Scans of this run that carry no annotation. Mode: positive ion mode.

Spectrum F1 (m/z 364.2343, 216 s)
# mz;Intensity
364.232;100
349.212;66
264.110;61
252.110;50
278.131;40
251.103;33
265.116;30
238.095;30
292.160;29
348.211;27
80.048;25
350.217;25
119.073;22
253.121;21
280.144;21
175.086;19
118.063;19
321.182;18

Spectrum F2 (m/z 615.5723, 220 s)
# mz;Intensity
615.579;100
571.504;2
388.321;2
341.012;2
90.975;2
250.174;2
447.349;1
145.086;1
376.255;1
612.828;1
531.382;1
611.801;1
613.136;1

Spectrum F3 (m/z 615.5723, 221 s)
# mz;Intensity
615.580;100
87.044;7
308.290;5
376.258;5
465.468;3
169.031;3
269.001;2
283.260;2
168.888;2
256.076;2
376.129;1
573.366;1

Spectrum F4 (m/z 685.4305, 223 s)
# mz;Intensity
685.436;100

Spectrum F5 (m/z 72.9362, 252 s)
# mz;Intensity
72.937;100
56.944;43
55.933;41
59.927;6

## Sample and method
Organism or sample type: Antarctic bacteria
Instrument: Agilent QTOF
Study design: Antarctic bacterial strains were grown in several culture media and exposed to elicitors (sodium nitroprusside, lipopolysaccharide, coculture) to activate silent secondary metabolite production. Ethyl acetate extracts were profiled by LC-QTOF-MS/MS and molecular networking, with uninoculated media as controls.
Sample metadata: medium: R2YE; treatment: sodium nitroprusside (SNP)
Dataset: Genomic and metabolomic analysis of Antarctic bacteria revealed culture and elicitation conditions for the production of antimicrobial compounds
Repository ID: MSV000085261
